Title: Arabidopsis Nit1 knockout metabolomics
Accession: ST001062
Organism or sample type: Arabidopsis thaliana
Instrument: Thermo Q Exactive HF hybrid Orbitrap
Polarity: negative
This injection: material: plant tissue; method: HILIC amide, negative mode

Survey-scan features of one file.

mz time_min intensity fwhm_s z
460.074 2.02 3.8e5 5 -
162.939 2.03 2.9e6 7 -
145.050 2.04 4.3e5 2 -
360.094 2.06 1.3e6 5 1
61.726 2.06 2.5e5 4 -
463.146 2.07 2.7e6 6 1
415.198 2.07 5.4e5 4 -
464.177 2.07 3.3e5 3 -
120.034 2.07 2.5e5 4 -
61.978 2.08 3.7e6 3 -
248.894 2.09 3.0e6 10 -
254.015 2.09 5.4e5 10 -
151.006 2.09 5.1e5 3 -
200.019 2.09 4.9e5 10 -
240.902 2.09 4.8e5 12 -
345.021 2.09 4.8e5 4 -
282.902 2.09 4.5e5 4 -
303.887 2.09 2.4e5 2 -
250.892 2.09 1.4e6 9 -
265.912 2.09 7.7e5 4 -
191.019 2.09 4.3e5 4 -
369.094 2.09 3.3e5 3 -
430.172 2.10 9.8e5 6 1
61.398 2.13 7.5e5 2 -
62.584 2.13 6.7e5 2 -
239.092 2.13 3.2e5 2 -
62.984 2.14 2.8e6 7 -
398.110 2.14 3.4e5 3 -
416.103 2.16 8.6e5 7 -
62.587 2.16 7.9e5 3 -
155.873 2.16 3.2e5 19 -
431.192 2.17 3.8e6 4 -
346.078 2.17 3.4e6 5 1
112.045 2.17 1.3e6 5 -
446.131 2.17 7.2e5 6 -
112.048 2.17 6.9e5 5 -
306.011 2.18 3.2e5 3 -
112.296 2.18 3.0e5 4 -
110.974 2.20 4.4e5 4 -
213.916 2.20 2.9e5 4 -
124.983 2.20 2.1e6 5 -
147.029 2.20 1.8e6 10 -
451.191 2.20 8.1e5 5 -
329.088 2.20 4.8e5 5 -
299.892 2.20 4.0e5 4 -
256.043 2.20 3.9e5 3 -
248.922 2.20 3.3e5 7 -
587.247 2.21 1.3e6 4 1
383.073 2.21 6.1e5 4 -
89.023 2.22 3.9e5 4 -
415.197 2.22 3.5e5 5 -
159.886 2.23 3.3e6 14 -
188.903 2.23 2.1e6 7 -
161.884 2.23 1.9e6 14 -
250.892 2.23 1.2e6 4 -
163.881 2.23 5.8e5 5 -
99.008 2.23 3.1e5 15 -
359.078 2.23 6.0e5 5 -
84.008 2.24 1.6e6 12 -
381.083 2.26 3.7e5 4 -
410.167 2.27 6.0e5 7 -
254.015 2.27 5.2e5 5 -
200.020 2.27 4.1e5 2 -
237.036 2.28 2.7e6 13 -
87.007 2.28 2.4e6 13 -
448.110 2.28 9.5e5 9 -
446.167 2.28 9.3e5 2 -
175.024 2.28 8.4e5 2 -
126.019 2.28 3.7e5 4 -
444.078 2.28 3.3e5 7 -
62.587 2.31 9.7e5 6 -
396.105 2.34 3.6e6 5 1
304.079 2.36 1.1e6 4 -
162.913 2.36 6.0e5 4 -
61.395 2.37 1.2e6 13 -
412.082 2.38 4.9e5 3 -
424.136 2.39 1.5e6 4 1
293.167 2.39 8.0e5 3 -
399.105 2.42 8.4e5 7 -
446.167 2.42 7.6e5 6 -
360.094 2.45 2.6e5 2 -
200.020 2.46 8.1e5 4 -
480.136 2.47 4.0e6 5 1
263.016 2.47 1.6e6 19 -
432.187 2.47 1.5e6 3 -
182.045 2.47 1.1e6 13 -
269.907 2.47 1.0e6 3 -
175.024 2.47 8.5e5 5 -
282.902 2.47 6.2e5 4 -
429.064 2.47 2.7e5 2 -
425.069 2.54 4.0e6 8 1
346.078 2.55 1.7e6 4 -
61.395 2.55 1.5e6 5 -
415.100 2.55 1.2e6 6 -
162.913 2.56 5.6e5 5 -
447.130 2.57 3.1e5 3 -
269.907 2.58 1.3e6 7 -
304.079 2.58 5.9e5 5 -
115.919 2.58 5.2e5 5 -
62.561 2.58 2.8e5 9 -
